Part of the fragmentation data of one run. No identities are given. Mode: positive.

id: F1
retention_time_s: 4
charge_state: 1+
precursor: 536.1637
mz_array: [147.0657, 149.0450, 167.0556, 221.0845, 223.0635, 225.0434, 239.0950, 281.0514, 297.0824, 299.0619, 326.9648, 341.0176, 344.9765, 355.0688, 359.0287, 415.0367, 503.1089]
intensity_array: [1, 44, 17, 9, 10, 4, 6, 49, 2, 100, 3, 7, 20, 2, 15, 43, 3]

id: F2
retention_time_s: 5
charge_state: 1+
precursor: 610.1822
mz_array: [149.0451, 167.0557, 221.0847, 225.0441, 239.0952, 266.9994, 281.0516, 285.0101, 299.0622, 339.0382, 344.9770, 355.0705, 371.1030, 373.0813, 400.9854, 415.0373, 418.9951, 489.0564]
intensity_array: [15, 6, 22, 3, 17, 2, 10, 27, 22, 1, 5, 100, 1, 2, 9, 10, 7, 2]

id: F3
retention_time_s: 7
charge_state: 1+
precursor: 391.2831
mz_array: [113.1014, 149.0068, 167.0414, 261.1649, 279.2073, 280.1024, 288.9833, 302.0982, 306.1224, 307.3818, 331.2647, 332.1570, 333.1582, 347.2970, 372.6778, 373.3247, 374.2764, 382.3178]
intensity_array: [41, 75, 17, 18, 100, 2, 2, 2, 3, 4, 4, 3, 2, 2, 3, 13, 6, 2]

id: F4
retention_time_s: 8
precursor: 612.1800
mz_array: [149.0450, 167.0553, 221.0845, 223.0807, 239.0948, 281.0507, 285.0096, 286.0101, 287.0070, 299.0619, 300.0621, 301.0591, 355.0700, 356.0712, 357.0675, 402.9831, 417.0363, 420.9910]
intensity_array: [29, 14, 36, 13, 23, 14, 47, 17, 38, 27, 13, 22, 57, 36, 100, 17, 16, 12]

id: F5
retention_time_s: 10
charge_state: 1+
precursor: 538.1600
mz_array: [149.0451, 150.0437, 151.0419, 167.0558, 281.0515, 282.0516, 283.0487, 299.0621, 300.0625, 301.0592, 304.9047, 322.9153, 346.9739, 360.8383, 361.0269, 417.0348, 419.8528, 478.8665]
intensity_array: [74, 11, 22, 34, 44, 19, 50, 88, 44, 100, 12, 31, 28, 11, 16, 71, 56, 44]

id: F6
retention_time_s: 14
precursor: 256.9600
mz_array: [113.0986, 171.1318, 173.2071, 195.1839, 197.1211, 199.0063, 211.2413, 213.2568, 214.1335, 215.0924, 216.0246, 221.1089, 227.2526, 229.2575, 237.2872, 239.1604, 239.9823, 246.0101]
intensity_array: [6, 5, 17, 7, 37, 16, 22, 8, 6, 19, 8, 8, 7, 12, 6, 100, 29, 9]

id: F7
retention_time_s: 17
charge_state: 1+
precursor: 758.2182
mz_array: [149.0449, 167.0557, 221.0848, 225.0431, 239.0946, 281.0512, 285.0103, 299.0617, 324.9906, 326.9642, 341.0181, 343.0018, 344.9762, 355.0689, 359.0289, 400.9871, 415.0372, 586.7223]
intensity_array: [71, 29, 30, 38, 25, 46, 28, 100, 5, 5, 26, 4, 33, 20, 69, 4, 19, 4]

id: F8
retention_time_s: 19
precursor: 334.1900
mz_array: [99.1244, 101.0817, 109.0954, 113.0593, 115.0886, 157.0599, 169.1224, 171.0819, 173.1065, 193.1918, 204.2081, 219.0722, 257.2451, 274.2516, 289.1944, 299.2766, 316.3028, 317.2639]
intensity_array: [20, 11, 10, 15, 31, 24, 9, 15, 14, 9, 14, 9, 11, 8, 10, 11, 66, 100]

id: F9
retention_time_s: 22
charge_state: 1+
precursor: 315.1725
mz_array: [117.0346, 121.0615, 187.0985, 193.0625, 195.0445, 219.1620, 237.2255, 241.1128, 255.1800, 268.9479, 279.1848, 287.3072, 297.0959, 298.1912]
intensity_array: [100, 2, 2, 11, 9, 3, 1, 2, 1, 3, 1, 1, 19, 5]

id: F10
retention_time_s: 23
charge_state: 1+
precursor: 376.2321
mz_array: [113.1443, 219.2367, 249.2044, 261.0560, 262.9914, 265.1160, 267.9870, 314.2609, 315.0971, 317.2192, 333.1471, 333.9456, 334.9279, 341.2816, 342.3036, 347.1859, 359.1768, 360.2324]
intensity_array: [8, 7, 10, 10, 7, 7, 8, 12, 9, 8, 17, 9, 7, 9, 13, 7, 100, 30]

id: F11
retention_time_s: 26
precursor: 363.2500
mz_array: [99.0377, 149.1090, 173.1653, 205.2003, 241.2082, 247.0050, 259.2213, 275.2315, 300.3607, 303.1808, 304.9162, 307.2298, 317.2164, 319.1719, 320.9808, 327.1649, 345.1704, 346.3417]
intensity_array: [52, 15, 4, 4, 3, 100, 4, 5, 4, 9, 7, 5, 5, 5, 5, 6, 67, 12]

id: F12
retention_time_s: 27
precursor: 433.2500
mz_array: [191.1633, 208.9204, 210.9959, 318.9951, 320.9908, 321.9481, 322.9775, 324.0098, 345.0868, 359.2852, 361.1427, 370.2568, 373.1892, 387.0958, 397.1316, 398.3144, 415.1560, 416.2767]
intensity_array: [3, 11, 9, 12, 100, 8, 63, 7, 6, 6, 4, 6, 9, 4, 5, 3, 30, 20]

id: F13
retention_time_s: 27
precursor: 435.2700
mz_array: [91.0762, 98.9843, 159.8880, 174.9720, 208.9532, 210.9500, 212.9469, 250.8234, 306.3481, 340.9027, 343.3159]
intensity_array: [3, 100, 3, 3, 13, 32, 8, 3, 3, 3, 3]

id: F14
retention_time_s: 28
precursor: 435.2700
mz_array: [139.0541, 211.1138, 213.1335, 321.0448, 322.9668, 323.9293, 324.9504, 336.2048, 347.1093, 359.2635, 375.1974, 377.0090, 389.2367, 390.9180, 398.9273, 400.0925, 417.1873, 418.0027]
intensity_array: [5, 9, 8, 39, 100, 8, 27, 10, 5, 6, 15, 8, 14, 17, 5, 5, 44, 9]

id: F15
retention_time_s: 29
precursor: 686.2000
mz_array: [149.0452, 221.0841, 223.0810, 225.0434, 239.0959, 299.0617, 341.0174, 342.0179, 343.0160, 355.0699, 356.0708, 357.0671, 359.0291, 360.0288, 361.0261, 429.0898, 430.0896, 431.0873]
intensity_array: [30, 36, 19, 26, 33, 18, 31, 21, 24, 75, 30, 75, 82, 44, 91, 50, 39, 100]

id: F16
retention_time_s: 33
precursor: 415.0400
mz_array: [195.2357, 209.1702, 269.3087, 283.1270, 321.1294, 325.1395, 327.1843, 354.2055, 355.0627, 357.1365, 369.3311, 371.2448, 373.1737, 373.9355, 379.6607, 397.3470, 398.2146, 406.4853]
intensity_array: [14, 23, 16, 15, 11, 11, 34, 15, 41, 17, 25, 14, 13, 17, 19, 100, 20, 26]

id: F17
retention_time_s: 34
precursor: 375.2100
mz_array: [234.9740, 239.2674, 264.8813, 277.0373, 281.1941, 287.2115, 288.3498, 297.3511, 315.0638, 316.2870, 324.2860, 329.2690, 331.1491, 332.1719, 332.9991, 357.2183, 358.1583, 359.0522]
intensity_array: [8, 10, 10, 7, 8, 17, 7, 6, 15, 23, 8, 9, 17, 25, 14, 100, 69, 15]

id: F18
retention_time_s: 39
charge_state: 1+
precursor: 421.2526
mz_array: [169.1226, 195.2082, 294.3278, 295.3472, 305.3345, 323.1167, 345.1448, 359.3004, 361.1560, 363.2444, 377.0329, 377.8809, 382.7444, 385.3569, 389.0817, 390.4053, 403.2157, 404.0576]
intensity_array: [11, 12, 8, 9, 8, 12, 10, 9, 46, 15, 9, 13, 9, 34, 8, 13, 100, 44]

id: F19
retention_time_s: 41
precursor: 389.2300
mz_array: [148.9251, 167.0828, 233.2554, 253.2752, 269.3076, 279.1281, 281.3349, 291.2374, 325.6576, 329.2833, 331.1484, 335.2826, 342.7704, 346.3071, 354.1660, 371.0706, 372.1623, 383.7065]
intensity_array: [6, 7, 8, 7, 17, 8, 9, 11, 9, 16, 12, 13, 8, 13, 15, 73, 100, 9]

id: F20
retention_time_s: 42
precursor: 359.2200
mz_array: [123.0650, 125.0779, 136.9281, 211.0068, 227.1616, 237.1926, 239.2729, 271.0890, 297.0266, 298.9511, 315.2013, 316.0988, 316.9844, 318.0660, 341.1045, 342.1288, 350.2280, 359.2184]
intensity_array: [10, 9, 10, 8, 12, 11, 8, 16, 17, 28, 11, 12, 8, 22, 100, 36, 10, 17]

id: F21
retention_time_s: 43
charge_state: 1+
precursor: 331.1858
mz_array: [165.0846, 174.9304, 183.1178, 224.9206, 231.0840, 235.1612, 252.9394, 255.0497, 258.9001, 271.0934, 272.0313, 273.1656, 285.1835, 286.9798, 303.1190, 309.3446, 313.1208, 314.1659]
intensity_array: [11, 13, 11, 8, 14, 8, 48, 31, 21, 16, 11, 21, 10, 19, 9, 10, 100, 25]

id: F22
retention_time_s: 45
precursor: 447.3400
mz_array: [141.1057, 149.0557, 223.0383, 289.0796, 298.9624, 307.2200, 340.9688, 349.1835, 383.8204, 387.1628, 389.1589, 403.1426, 404.1577, 405.8932, 429.1642, 430.2489, 431.0981, 438.3666]
intensity_array: [23, 4, 4, 32, 4, 30, 5, 4, 3, 10, 7, 14, 4, 4, 38, 34, 100, 3]

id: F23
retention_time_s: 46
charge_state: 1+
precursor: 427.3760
mz_array: [128.9687, 185.1036, 203.2444, 223.1223, 251.1105, 269.1566, 269.9730, 287.1801, 295.1957, 297.2943, 315.2905, 339.1446, 345.0332, 357.3166, 367.2219, 383.1743, 409.2081, 410.1738]
intensity_array: [14, 11, 9, 3, 3, 100, 3, 25, 5, 9, 30, 3, 2, 2, 5, 4, 17, 4]

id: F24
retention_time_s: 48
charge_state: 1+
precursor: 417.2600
mz_array: [197.0522, 253.0993, 287.0415, 329.1770, 339.1731, 354.1999, 357.0799, 357.9324, 372.2693, 373.0426, 373.9187, 375.0056, 381.2402, 389.0842, 390.4475, 395.7118, 399.1625, 400.1780]
intensity_array: [11, 9, 10, 33, 10, 12, 36, 13, 9, 34, 22, 9, 20, 9, 10, 14, 100, 48]

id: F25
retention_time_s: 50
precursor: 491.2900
mz_array: [263.1897, 341.9768, 351.2931, 359.1504, 385.3503, 393.0253, 403.0275, 403.6546, 417.2624, 431.1421, 432.0738, 433.1608, 447.0735, 456.3495, 464.2885, 473.1545, 474.1142, 475.0668]
intensity_array: [11, 9, 9, 10, 7, 14, 22, 10, 7, 58, 18, 13, 30, 21, 9, 100, 25, 8]

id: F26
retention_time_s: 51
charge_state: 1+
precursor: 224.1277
mz_array: [81.1031, 86.1040, 105.0315, 121.1596, 126.0833, 135.0241, 139.1236, 160.1845, 166.1255, 166.8823, 178.0289, 183.0580, 196.0791, 206.1531, 208.1253]
intensity_array: [13, 4, 5, 3, 6, 6, 11, 10, 8, 8, 33, 19, 21, 100, 18]

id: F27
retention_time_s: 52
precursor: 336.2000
mz_array: [123.1512, 149.8715, 169.1015, 212.2341, 232.9324, 239.0692, 247.0262, 261.1044, 272.9445, 276.1225, 277.0534, 289.9933, 294.3079, 295.0247, 301.2626, 308.1186, 318.1785, 319.1061]
intensity_array: [10, 8, 7, 11, 13, 9, 7, 9, 17, 13, 12, 17, 7, 11, 8, 10, 100, 53]

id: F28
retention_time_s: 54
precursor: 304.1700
mz_array: [105.1375, 112.9378, 154.1522, 159.0557, 169.0498, 186.1762, 216.2605, 218.8169, 243.1105, 243.8820, 246.1933, 248.1338, 258.9207, 262.1222, 269.0853, 270.1206, 286.0929, 287.0927]
intensity_array: [4, 4, 4, 6, 5, 6, 4, 5, 5, 21, 8, 7, 38, 8, 17, 9, 46, 100]

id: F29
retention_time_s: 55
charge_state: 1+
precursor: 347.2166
mz_array: [175.0464, 207.1256, 245.0053, 251.8509, 269.1201, 271.2659, 274.1856, 279.0341, 283.8526, 285.2138, 287.1612, 289.1022, 303.0659, 311.1602, 318.9667, 324.8450, 329.1168, 330.2219]
intensity_array: [10, 21, 13, 8, 9, 10, 10, 7, 10, 7, 11, 19, 20, 9, 21, 8, 100, 51]

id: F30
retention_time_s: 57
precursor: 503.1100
mz_array: [221.0810, 281.1059, 299.1065, 385.9956, 387.0051, 389.4476, 415.0977, 443.1112, 445.3043, 457.8740, 459.1148, 459.9484, 461.5051, 462.1218, 468.1920, 473.3982, 485.1335, 486.0145]
intensity_array: [26, 100, 9, 6, 10, 7, 77, 12, 16, 12, 7, 12, 7, 7, 8, 9, 35, 41]

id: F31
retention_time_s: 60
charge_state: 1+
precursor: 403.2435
mz_array: [197.1884, 211.2712, 215.1205, 255.2540, 314.0492, 329.2688, 340.0460, 341.1683, 343.2284, 347.1196, 358.7957, 360.0289, 361.1814, 366.4450, 368.3472, 379.8486, 385.3094, 386.2102]
intensity_array: [8, 11, 6, 14, 6, 10, 7, 9, 14, 10, 18, 12, 9, 8, 11, 7, 100, 35]

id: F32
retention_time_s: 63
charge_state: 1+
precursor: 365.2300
mz_array: [123.1193, 190.9952, 223.1785, 233.1732, 235.1069, 267.0533, 277.1525, 283.3460, 302.0722, 303.1578, 305.1125, 306.1252, 309.2305, 319.2344, 321.2201, 324.9456, 347.2076, 348.2704]
intensity_array: [6, 5, 4, 5, 4, 7, 4, 6, 5, 5, 25, 5, 6, 8, 5, 4, 100, 19]

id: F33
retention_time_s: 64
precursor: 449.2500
mz_array: [165.0021, 329.0848, 371.0350, 373.4090, 387.0802, 389.0919, 391.0612, 391.9903, 403.3297, 404.4034, 405.2587, 406.0273, 407.0889, 413.3292, 414.3623, 431.2132, 432.1843, 433.1827]
intensity_array: [20, 16, 11, 13, 14, 32, 11, 13, 17, 12, 19, 10, 11, 12, 17, 100, 47, 66]

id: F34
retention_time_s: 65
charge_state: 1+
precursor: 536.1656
mz_array: [147.0654, 149.0451, 167.0557, 221.0846, 223.0639, 225.0434, 239.0953, 281.0516, 283.0303, 297.0832, 299.0622, 326.9660, 341.0181, 344.9769, 355.0702, 359.0291, 415.0371, 503.1072]
intensity_array: [1, 45, 19, 9, 10, 3, 6, 48, 1, 2, 100, 3, 6, 21, 2, 15, 44, 3]

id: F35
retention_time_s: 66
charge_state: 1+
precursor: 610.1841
mz_array: [149.0450, 167.0556, 221.0844, 225.0434, 239.0951, 266.9995, 281.0515, 285.0099, 299.0620, 344.9764, 355.0703, 359.0301, 371.1039, 373.0808, 400.9849, 415.0370, 418.9952, 489.0559]
intensity_array: [15, 6, 23, 2, 18, 2, 11, 28, 24, 4, 100, 1, 1, 3, 10, 11, 8, 2]

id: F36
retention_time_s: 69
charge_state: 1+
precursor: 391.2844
mz_array: [113.0786, 149.0170, 150.1417, 167.1155, 261.0970, 275.1993, 279.1353, 279.9926, 331.1686, 333.3540, 335.3061, 345.3505, 348.0426, 349.2699, 363.2989, 373.1952, 374.2560, 382.7095]
intensity_array: [32, 81, 2, 13, 23, 2, 100, 2, 4, 2, 2, 3, 2, 2, 2, 15, 11, 1]

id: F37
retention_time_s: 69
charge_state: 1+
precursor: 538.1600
mz_array: [149.0449, 150.0439, 151.0416, 167.0556, 221.0849, 223.0648, 239.0956, 281.0515, 282.0520, 283.0485, 299.0620, 300.0624, 301.0592, 344.9750, 346.9741, 361.0264, 416.0375, 417.0349]
intensity_array: [70, 9, 15, 28, 10, 10, 9, 40, 17, 46, 87, 36, 100, 8, 29, 20, 9, 72]

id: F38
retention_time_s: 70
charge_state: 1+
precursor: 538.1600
mz_array: [281.0563, 282.1680, 283.1353, 478.1442, 493.6615, 505.1069, 519.5837, 520.3676, 521.1744, 521.9896]
intensity_array: [7, 4, 12, 1, 1, 36, 1, 7, 100, 2]

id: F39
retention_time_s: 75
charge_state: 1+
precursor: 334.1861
mz_array: [101.0035, 113.0840, 115.1420, 131.0797, 149.0151, 167.1433, 169.1049, 171.1213, 183.1915, 203.9420, 257.2406, 271.2610, 275.1998, 299.2258, 304.0903, 316.3390, 317.2574, 317.8611]
intensity_array: [36, 15, 22, 11, 15, 23, 17, 36, 11, 17, 26, 11, 21, 9, 12, 32, 100, 10]

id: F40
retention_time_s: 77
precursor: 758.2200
mz_array: [149.0450, 167.0558, 221.0843, 225.0432, 239.0954, 281.0512, 285.0109, 295.1036, 299.0620, 341.0172, 344.9770, 355.0703, 359.0288, 415.0372, 429.0889, 475.0068, 503.1076, 534.6928]
intensity_array: [35, 12, 32, 20, 24, 44, 8, 5, 100, 27, 11, 51, 68, 54, 30, 6, 12, 3]

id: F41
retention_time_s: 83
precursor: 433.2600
mz_array: [98.9844, 105.9339, 106.8779, 106.9095, 208.9534, 210.9502, 212.9466, 320.9181, 322.9167, 334.7295, 340.4081, 361.1205]
intensity_array: [100, 2, 2, 3, 26, 34, 6, 8, 5, 2, 2, 2]

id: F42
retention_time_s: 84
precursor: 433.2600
mz_array: [85.0674, 127.1615, 209.0040, 210.8840, 235.1993, 275.0497, 289.1201, 318.8464, 320.8780, 321.8912, 322.9033, 323.8482, 373.0272, 389.0127, 397.3151, 415.1677, 416.3387, 428.0573]
intensity_array: [4, 4, 8, 8, 4, 5, 4, 6, 100, 3, 79, 6, 8, 5, 5, 34, 24, 5]

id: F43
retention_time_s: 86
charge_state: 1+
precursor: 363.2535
mz_array: [99.0883, 123.1235, 149.0425, 235.2166, 247.0538, 265.2209, 282.1443, 299.3121, 301.1377, 301.8305, 303.0348, 305.0728, 318.3669, 319.0935, 322.1360, 335.2145, 345.1483, 346.1411]
intensity_array: [47, 6, 15, 5, 100, 34, 4, 4, 5, 3, 8, 5, 5, 4, 3, 7, 48, 22]

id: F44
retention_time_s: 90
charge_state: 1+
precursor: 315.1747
mz_array: [117.0405, 121.0542, 135.0900, 171.1148, 181.2087, 193.0633, 195.2419, 219.1595, 237.1384, 241.1663, 251.0632, 255.0272, 257.2249, 279.2618, 297.1490, 298.0923]
intensity_array: [100, 5, 1, 2, 2, 16, 7, 2, 1, 1, 1, 3, 1, 1, 26, 2]

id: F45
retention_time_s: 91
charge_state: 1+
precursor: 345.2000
mz_array: [137.0359, 155.0721, 191.1736, 199.0751, 213.0919, 227.1649, 271.2201, 282.0107, 285.0464, 287.1378, 299.3636, 300.3287, 301.0639, 303.6752, 317.2151, 324.0934, 327.1610, 328.1618]
intensity_array: [11, 7, 10, 7, 10, 9, 21, 13, 24, 12, 21, 8, 13, 11, 11, 9, 100, 38]

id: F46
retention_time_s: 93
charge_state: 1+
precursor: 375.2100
mz_array: [105.1103, 180.1143, 287.2681, 301.2303, 312.8261, 315.0671, 315.9763, 329.3407, 330.1957, 330.9250, 331.9330, 339.2712, 347.1049, 353.0606, 354.9680, 357.0922, 358.2025, 359.2631]
intensity_array: [10, 22, 12, 12, 30, 72, 15, 12, 11, 15, 14, 20, 12, 27, 17, 55, 100, 13]

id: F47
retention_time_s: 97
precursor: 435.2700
mz_array: [98.9844, 99.0220, 134.9896, 149.1946, 155.1714, 159.1016, 208.9536, 210.9500, 212.9472, 256.8963, 297.8323, 343.4011, 372.2244]
intensity_array: [100, 3, 3, 3, 3, 3, 4, 13, 5, 3, 3, 4, 3]

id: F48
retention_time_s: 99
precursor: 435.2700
mz_array: [209.0938, 211.0745, 301.3179, 320.9636, 322.9060, 324.0348, 324.9179, 331.1565, 364.2050, 375.1345, 377.3584, 389.4155, 391.0593, 393.0257, 417.2477, 418.1740, 425.7516, 426.7614]
intensity_array: [6, 7, 6, 28, 100, 7, 29, 6, 8, 17, 9, 6, 13, 5, 72, 12, 7, 19]

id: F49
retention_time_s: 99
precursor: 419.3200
mz_array: [91.0552, 102.1339, 117.0700, 123.0430, 149.0233, 178.1189, 222.8963, 260.3052, 275.2696, 357.0406, 414.9624]
intensity_array: [11, 7, 100, 9, 21, 8, 6, 7, 6, 6, 6]

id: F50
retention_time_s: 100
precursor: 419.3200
mz_array: [117.0895, 127.1109, 221.1842, 271.1738, 275.2089, 293.1216, 297.1810, 341.1386, 343.2837, 345.3112, 359.2920, 363.1967, 366.1810, 374.8819, 377.3096, 383.9402, 401.2659, 402.3062]
intensity_array: [25, 50, 32, 17, 65, 33, 98, 13, 12, 15, 17, 14, 12, 29, 11, 16, 100, 47]

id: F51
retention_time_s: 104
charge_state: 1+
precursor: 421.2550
mz_array: [203.0473, 281.1469, 298.2850, 307.1787, 323.1602, 330.0664, 337.0526, 347.2841, 361.1425, 361.9561, 363.2380, 376.0238, 377.3373, 380.0276, 386.2530, 403.1457, 404.1626, 412.3247]
intensity_array: [9, 11, 13, 15, 9, 11, 23, 12, 50, 11, 14, 16, 28, 15, 12, 100, 24, 12]

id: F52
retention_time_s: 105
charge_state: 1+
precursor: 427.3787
mz_array: [111.0474, 129.0532, 185.1449, 203.1501, 267.2023, 269.1624, 269.9633, 287.1832, 297.2966, 315.2737, 353.3077, 367.0608, 381.3154, 383.4384, 391.1258, 397.2572, 409.2200, 410.2908]
intensity_array: [3, 13, 21, 5, 3, 100, 2, 22, 6, 33, 2, 9, 4, 2, 3, 3, 22, 6]

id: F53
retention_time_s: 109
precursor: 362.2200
mz_array: [127.0904, 169.1194, 187.1004, 232.2679, 237.0648, 255.2762, 257.9505, 285.1919, 299.1803, 303.1387, 317.0198, 318.0383, 320.0564, 327.2233, 343.6922, 344.4041, 345.2523, 353.7433]
intensity_array: [12, 12, 12, 13, 13, 9, 12, 12, 21, 10, 11, 13, 12, 52, 19, 58, 100, 17]

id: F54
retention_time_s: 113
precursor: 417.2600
mz_array: [187.1176, 213.2197, 269.1643, 271.2024, 329.2890, 343.2175, 345.2101, 355.0735, 356.9332, 373.1496, 374.1336, 375.0515, 381.2378, 389.8959, 399.0281, 400.1868, 401.1212, 417.2572]
intensity_array: [10, 12, 10, 11, 28, 12, 12, 15, 64, 48, 14, 11, 21, 15, 100, 90, 14, 28]

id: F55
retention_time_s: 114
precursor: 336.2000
mz_array: [115.1024, 123.1589, 130.8303, 258.2865, 273.1813, 276.1952, 277.2729, 285.2555, 290.9796, 292.1744, 294.0060, 295.0339, 300.1686, 301.1563, 305.2654, 309.0887, 318.1762, 319.2517]
intensity_array: [8, 9, 6, 7, 18, 18, 12, 7, 15, 10, 11, 27, 15, 20, 7, 7, 100, 66]

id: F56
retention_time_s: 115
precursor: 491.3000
mz_array: [252.2048, 311.0510, 339.0266, 340.9268, 379.3105, 382.9038, 394.7602, 403.0390, 412.1066, 430.9963, 433.0563, 436.1295, 446.4926, 447.1522, 462.9747, 472.6645, 473.2821, 474.2534]
intensity_array: [7, 7, 8, 9, 9, 8, 11, 27, 8, 15, 25, 12, 20, 22, 9, 12, 100, 29]

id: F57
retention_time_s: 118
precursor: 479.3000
mz_array: [291.1346, 318.9641, 333.1418, 349.2425, 351.2387, 404.2541, 418.9931, 419.8951, 421.2176, 435.1002, 436.9026, 444.2823, 447.1794, 460.9885, 461.9005, 462.7540, 470.2735, 473.4206]
intensity_array: [14, 17, 14, 18, 14, 16, 25, 40, 15, 27, 15, 30, 12, 100, 86, 13, 16, 15]

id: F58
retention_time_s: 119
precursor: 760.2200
mz_array: [149.0451, 221.0839, 239.0964, 281.0521, 299.0624, 300.0633, 301.0592, 341.0168, 355.0698, 356.0715, 357.0685, 359.0281, 360.0292, 361.0260, 415.0390, 417.0358, 429.0903, 431.0890]
intensity_array: [49, 31, 23, 43, 100, 28, 48, 20, 39, 19, 20, 50, 18, 27, 24, 27, 19, 20]

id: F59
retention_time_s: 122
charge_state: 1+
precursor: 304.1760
mz_array: [141.1822, 173.0891, 185.1730, 199.2421, 222.2096, 227.1854, 237.9826, 241.1817, 244.2775, 245.0320, 262.0518, 263.0389, 269.3373, 276.0144, 281.0674, 286.1448, 287.2006, 289.0180]
intensity_array: [12, 21, 13, 8, 15, 7, 5, 10, 16, 5, 4, 22, 5, 12, 4, 58, 100, 16]

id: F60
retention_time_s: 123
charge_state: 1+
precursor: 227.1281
mz_array: [81.0680, 95.0883, 99.1315, 115.0977, 125.0892, 127.0131, 135.1048, 137.1355, 139.1439, 143.0912, 167.2040, 169.0824, 181.1961, 185.1745, 186.0086, 191.1469, 209.1778, 225.0989]
intensity_array: [3, 4, 7, 2, 4, 6, 4, 3, 2, 2, 3, 100, 17, 12, 3, 42, 87, 3]

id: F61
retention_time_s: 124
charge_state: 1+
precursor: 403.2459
mz_array: [181.1501, 255.1254, 267.2838, 271.2099, 305.0068, 329.2878, 332.9852, 340.9261, 343.1003, 343.9636, 356.8611, 359.1389, 367.6903, 368.3132, 385.3082, 386.2732, 387.2523, 394.3168]
intensity_array: [6, 8, 20, 7, 13, 16, 10, 24, 38, 10, 8, 13, 10, 9, 100, 71, 13, 5]

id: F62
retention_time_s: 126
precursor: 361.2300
mz_array: [195.1254, 201.0588, 217.2191, 237.1036, 259.2738, 286.2645, 298.1917, 299.1911, 301.1654, 302.7170, 316.2569, 317.1779, 319.0274, 319.9659, 325.1942, 326.1873, 343.3419, 344.2071]
intensity_array: [9, 10, 12, 13, 9, 13, 9, 11, 32, 13, 15, 36, 10, 24, 22, 8, 100, 80]

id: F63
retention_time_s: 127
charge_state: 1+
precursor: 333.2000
mz_array: [228.1344, 237.0420, 246.9186, 255.1714, 261.0582, 269.9334, 272.0109, 273.0706, 275.2042, 287.2678, 289.2145, 291.1645, 292.9660, 297.2346, 305.2345, 315.1209, 316.1165, 333.2025]
intensity_array: [11, 14, 9, 19, 6, 17, 6, 23, 8, 14, 24, 15, 7, 15, 10, 100, 62, 9]

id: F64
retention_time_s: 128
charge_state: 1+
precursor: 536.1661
mz_array: [147.0655, 149.0452, 167.0558, 221.0847, 223.0639, 225.0434, 239.0955, 281.0517, 283.0307, 297.0844, 299.0623, 326.9662, 341.0182, 344.9772, 355.0693, 359.0292, 415.0373, 503.1083]
intensity_array: [1, 44, 17, 9, 9, 3, 7, 48, 1, 1, 100, 4, 7, 20, 2, 15, 43, 3]

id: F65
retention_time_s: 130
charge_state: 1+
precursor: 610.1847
mz_array: [149.0452, 167.0556, 221.0848, 225.0436, 239.0953, 266.9995, 281.0515, 285.0102, 299.0622, 344.9771, 355.0707, 359.0302, 373.0806, 400.9855, 415.0372, 418.9958, 489.0574]
intensity_array: [15, 6, 22, 3, 17, 2, 10, 28, 23, 5, 100, 1, 2, 9, 10, 8, 3]

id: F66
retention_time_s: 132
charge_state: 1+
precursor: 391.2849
mz_array: [71.0642, 113.0854, 149.0127, 166.9860, 231.1071, 259.2090, 261.2164, 265.2032, 279.1326, 307.1889, 317.3011, 333.2393, 346.9023, 349.9382, 355.1887, 356.3006, 373.2373, 374.0707]
intensity_array: [17, 35, 95, 20, 2, 2, 17, 2, 100, 1, 3, 2, 4, 2, 2, 3, 22, 2]

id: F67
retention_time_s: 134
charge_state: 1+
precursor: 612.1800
mz_array: [149.0450, 167.0555, 221.0847, 223.0802, 239.0952, 281.0516, 283.0484, 285.0098, 286.0098, 287.0069, 299.0621, 300.0633, 301.0589, 355.0700, 356.0709, 357.0677, 402.9832, 420.9939]
intensity_array: [63, 22, 51, 20, 40, 21, 19, 93, 39, 71, 43, 22, 34, 63, 37, 100, 32, 22]

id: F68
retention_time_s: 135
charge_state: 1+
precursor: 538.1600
mz_array: [149.0451, 151.0418, 167.0557, 223.0646, 281.0515, 282.0518, 283.0488, 299.0621, 300.0628, 301.0594, 344.9768, 345.9774, 346.9739, 359.0285, 361.0270, 415.0374, 416.0366, 417.0356]
intensity_array: [73, 21, 28, 10, 40, 16, 48, 93, 40, 100, 11, 9, 24, 9, 22, 10, 10, 78]

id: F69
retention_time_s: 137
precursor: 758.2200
mz_array: [149.0451, 167.0554, 221.0849, 225.0430, 239.0954, 281.0514, 285.0103, 295.1028, 299.0623, 341.0188, 344.9773, 355.0703, 359.0290, 415.0372, 429.0896, 475.0047, 482.4021, 503.1094]
intensity_array: [39, 15, 31, 19, 18, 39, 6, 4, 100, 18, 6, 46, 55, 55, 30, 4, 3, 15]

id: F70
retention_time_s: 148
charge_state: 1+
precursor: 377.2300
mz_array: [149.0466, 221.0681, 273.2071, 278.9756, 297.0493, 300.8774, 303.3581, 317.2032, 318.1517, 331.0634, 332.2993, 333.0331, 335.2933, 341.3486, 342.3087, 359.0239, 360.1637, 360.9450]
intensity_array: [5, 6, 5, 19, 5, 5, 6, 25, 5, 24, 4, 7, 18, 9, 9, 100, 21, 9]

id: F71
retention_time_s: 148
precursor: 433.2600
mz_array: [98.9844, 149.9648, 152.9632, 163.1455, 208.9534, 210.9502, 212.9475, 251.9982, 261.9866, 264.8039, 319.7767, 320.9208, 322.9173]
intensity_array: [100, 1, 1, 1, 19, 25, 2, 2, 1, 1, 1, 6, 3]

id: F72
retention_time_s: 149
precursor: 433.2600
mz_array: [208.9579, 211.0184, 275.1815, 279.3402, 284.9693, 313.2493, 318.9955, 320.3535, 320.9706, 321.9125, 322.9848, 323.9414, 335.0305, 345.0473, 373.2646, 388.3633, 415.1779, 416.2812]
intensity_array: [10, 13, 5, 4, 4, 4, 18, 5, 100, 8, 81, 4, 17, 10, 4, 4, 35, 22]

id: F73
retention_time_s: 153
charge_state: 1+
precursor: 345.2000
mz_array: [209.0314, 219.2283, 223.1541, 225.2121, 240.1598, 250.8519, 252.9522, 255.1107, 262.9908, 265.1024, 271.2268, 281.1460, 283.1322, 299.1146, 301.0471, 309.2457, 327.1012, 328.0952]
intensity_array: [7, 9, 6, 6, 6, 6, 5, 6, 5, 5, 7, 5, 7, 14, 9, 14, 100, 21]

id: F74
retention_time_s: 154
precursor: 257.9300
mz_array: [111.0826, 125.8868, 147.0867, 150.1952, 173.0931, 198.0706, 199.2414, 213.1295, 216.1244, 216.9845, 222.2271, 223.1582, 226.0998, 227.0624, 239.2889, 240.1832, 241.1329, 242.1301]
intensity_array: [3, 3, 4, 4, 6, 4, 4, 6, 6, 5, 3, 11, 3, 3, 19, 36, 100, 9]

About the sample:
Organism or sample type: Homo sapiens
MS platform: LTQ Orbitrap Velos
Material: primary human airway epithelial cells
Time: 36 h
Method: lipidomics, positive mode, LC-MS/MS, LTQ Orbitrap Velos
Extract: MPLEx chloroform/methanol, lipid phase
Treatment: mock infection
Dataset: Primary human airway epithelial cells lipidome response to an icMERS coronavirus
